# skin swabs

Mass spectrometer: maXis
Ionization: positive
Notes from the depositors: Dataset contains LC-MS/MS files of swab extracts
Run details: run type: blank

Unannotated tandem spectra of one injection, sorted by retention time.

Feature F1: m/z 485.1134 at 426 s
          mz     Height %
     485.114          100
     373.094            9
     225.051            5
     133.091            5
     368.264            4
     450.212            4
     281.105            4
     345.936            3
     422.687            3
     310.761            3
     272.771            3
     358.937            3
     301.062            3
     440.834            3
     362.753            3
     299.082            3
     420.045            3
     426.727            2
     374.147            2
     173.101            1

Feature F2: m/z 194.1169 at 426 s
          mz     Height %
     135.926          100
     136.051          100
     176.126           98
     107.052           76

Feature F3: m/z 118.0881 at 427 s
          mz     Height %
     118.089          100
     110.007           12
     113.965           11
      95.524            2

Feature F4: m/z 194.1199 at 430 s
          mz     Height %
     194.117          100
      99.985           13
     151.063            5

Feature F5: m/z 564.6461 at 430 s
          mz     Height %
     564.640          100
     255.085           12
     372.358            9
     288.920            9
     299.348            9
     515.287            9
     504.934            8
     544.476            7
     151.986            7
     298.354            7
     301.021            7
     229.872            5
     525.027            5
     493.891            3

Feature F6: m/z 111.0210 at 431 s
          mz     Height %
     111.020          100
      99.010           45
      77.998           44
     102.035           44
      99.959           19
     101.095            7

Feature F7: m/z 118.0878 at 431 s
          mz     Height %
     118.087          100
     106.521           12
      91.665            2

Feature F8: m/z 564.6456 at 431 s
          mz     Height %
     564.644          100
     298.343           37
     506.789           17
     528.481           15
     562.630           14
     374.733           14
     452.878           13
     266.783           12
     455.916           12
     316.962           11
     456.944           10
     563.132           10
     548.654            9
     244.089            7
     312.371            6
     546.476            6
     261.124            4

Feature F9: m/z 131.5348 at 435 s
          mz     Height %
      90.508          100
     108.517           30
      99.514           20
      90.910           15

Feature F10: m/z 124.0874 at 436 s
          mz     Height %
     124.088          100
     113.965            9
     115.966            3

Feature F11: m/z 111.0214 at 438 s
          mz     Height %
      99.004          100
      98.963           88
      98.946           51

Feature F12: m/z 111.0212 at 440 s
          mz     Height %
     111.021          100
     100.012           70
      90.009           69
      87.005           62
      97.008           55
     105.082           10

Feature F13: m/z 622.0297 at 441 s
          mz     Height %
     622.035          100
     331.944           16
     232.046           14
     289.943           13
     476.012           13
     393.094           11
     393.969           11
     496.004           11
     366.800           10
     578.076           10
     232.918           10
     541.009            9
     168.855            9
     422.935            9
     228.131            8
     229.924            7
     558.014            7
     358.734            7
     249.894            7
     395.966            7
     487.116            7
     591.026            7
     540.005            6
     288.931            6
     382.669            6
     381.971            5
     323.219            4

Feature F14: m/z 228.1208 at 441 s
          mz     Height %
     228.124          100
     211.124           35
     138.975           24
     187.093           18
     193.154           18

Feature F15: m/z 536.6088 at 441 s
          mz     Height %
     536.612          100
     299.839           14
     318.997           13
     190.842           11
     476.787           10
     498.729           10
     300.006            9
     498.078            8
     533.316            8
     204.098            8
     282.282            8
     502.144            8
     399.821            3
     345.277            3
     377.443            3

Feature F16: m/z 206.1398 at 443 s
          mz     Height %
     206.144          100
     188.133           27
     137.989           19
     164.081           17
     137.059           15
      76.075           12
     165.889            9
      94.927            3

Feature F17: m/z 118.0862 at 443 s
          mz     Height %
     118.087          100
     112.980           16

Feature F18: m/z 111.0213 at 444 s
          mz     Height %
      79.001          100
     111.020           98
      91.005           57

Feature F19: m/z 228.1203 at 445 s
          mz     Height %
     228.120          100
     227.219           17
     227.195           16

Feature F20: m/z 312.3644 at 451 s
          mz     Height %
     312.360          100
     228.981           20
      81.070           14
     296.117           14
     310.381           12
     269.307           12
     168.870           11
     270.273            8
     270.772            8
     197.238            7
     271.223            6
     105.888            2

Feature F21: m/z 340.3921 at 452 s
          mz     Height %
     340.390          100
     258.267           17
     224.086           15
     281.312           15
     298.093           15
     338.344           12
     251.140           12
     256.816           11
     303.795           11
     298.243            5

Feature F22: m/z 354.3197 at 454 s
          mz     Height %
     354.319          100
     331.303           72
     313.293           16
     332.299           15
      99.063            9
     295.284            8
     129.074            6
     314.290            6
     113.079            5
     101.044            4
      77.003            3
      95.029            3
      97.104            3
     100.067            3
      99.120            3
     110.072            3
     163.112            3
     143.092            3
     266.229            3
     104.058            2
     332.380            2
     199.182            2
     228.116            2
      83.023            2
     269.108            2

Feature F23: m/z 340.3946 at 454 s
          mz     Height %
     340.395          100
     232.038           15
     338.337           12
     298.135           12
      97.065           11
     175.115           10
     338.246            7
     246.031            3
     315.969            3

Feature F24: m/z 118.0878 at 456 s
          mz     Height %
     118.087          100
      98.513           13
     104.939            9

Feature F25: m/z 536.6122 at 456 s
          mz     Height %
     536.609          100
     456.140            9
     357.291            8
     380.954            8
     218.854            5
     356.066            5
     519.098            5
     279.226            4
     470.792            4
     381.323            4
     268.777            3
     483.905            2
     338.975            2

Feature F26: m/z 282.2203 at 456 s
          mz     Height %
      82.949          100
     240.269           91
     262.222           77
     187.996           32
     253.198           32
     113.093           21

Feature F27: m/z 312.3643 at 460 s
          mz     Height %
     312.360          100
     216.871           57
     226.866           45
     310.319           44
     254.823           43
     272.879           38
     293.241           32
      96.938           26

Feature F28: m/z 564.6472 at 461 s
          mz     Height %
     564.645          100
     298.354           15
     299.351            5
     201.150            4
     359.963            3
     242.850            3
     312.359            3
     265.167            3
     562.477            2
     174.018            2
     285.845            2
     395.299            2
     313.367            2
     561.440            2
     320.016            2
     296.333            2
     453.694            2
     522.994            1
     233.171            1
     358.734            1
     360.681            1
     561.722            1
     561.694            1
     307.733            1
     375.121            1

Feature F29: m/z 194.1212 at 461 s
          mz     Height %
     194.120          100
     152.983           28
     135.045           27
     107.049           20

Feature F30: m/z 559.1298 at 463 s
          mz     Height %
     559.130          100
     228.115           20
     138.068           17
     225.055           13
     275.121           13
     355.982           12
     283.044           10
     288.958           10
     414.199            8
     504.592            7
     555.638            7
     500.784            7
     358.237            6
     125.135            5
     373.099            4
     355.313            3
     105.971            3

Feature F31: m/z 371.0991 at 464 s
          mz     Height %
     355.065          100
     356.067           28
     369.392           28
     228.127           25
     369.306           21
     282.052           20
     265.028           16
     369.432           11

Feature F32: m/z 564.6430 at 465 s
          mz     Height %
     564.645          100
     298.345           16
     299.352            3
     312.367            3
     562.632            2
     205.000            2
     491.161            2
     300.348            2
     330.733            2
     313.364            2
     561.394            1
     184.887            1
     286.839            1
     563.121            1
     140.903            1
     519.722            1
     282.269            1
     521.029            1
     506.263            1

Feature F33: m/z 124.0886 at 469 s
          mz     Height %
     124.089          100
     116.989           10
     115.958            4
     119.958            1

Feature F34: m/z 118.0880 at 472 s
          mz     Height %
     118.089          100
      91.054           13

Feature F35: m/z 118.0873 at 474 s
          mz     Height %
     118.086          100
      90.904           12

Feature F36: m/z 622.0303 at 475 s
          mz     Height %
     622.031          100
     602.020           20
     222.998           20
     228.929           16
     558.031           16
     540.000           15
     210.917           15
     216.925           14
     351.954           14
     271.935           14
     493.090           13
     326.400           13
     223.934           12
     233.937           12
     375.223           12
     287.943           11
     206.136           11
     248.927           10
     353.951           10
     374.827           10
     593.187           10
     585.162           10
     309.950            9
     483.025            8
     408.888            8
     254.915            7
     581.715            7
     430.970            7
     254.219            4
     243.002            3
     347.793            3
     430.944            3
     358.425            2

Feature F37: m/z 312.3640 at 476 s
          mz     Height %
     124.051          100
     228.236           76
     271.258           76
     254.932           69
     293.149           53
     270.773           50
     285.228           45
     228.124           41
     254.109           28
     293.265           20
     271.045           16

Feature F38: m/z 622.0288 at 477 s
          mz     Height %
     622.028          100
     275.246           13
     559.016           11
     411.976           11
     353.947           11
     393.964            9
     540.002            9
     287.807            9
     596.708            9
     162.069            8
     212.912            8
     228.125            8
     347.952            8
     540.051            8
     351.968            8
     619.450            7
     196.864            7
     575.770            7
     277.214            6
     502.738            5
     243.940            5
     413.962            5
     620.493            4
     414.694            4
     285.949            3
     332.948            3
     434.493            2
     579.868            2

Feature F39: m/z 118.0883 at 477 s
          mz     Height %
     118.088          100
     118.112           13

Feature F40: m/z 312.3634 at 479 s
          mz     Height %
     312.363          100
     310.316           75
      83.086           22
     272.967           18
     268.290           15
     302.265            4
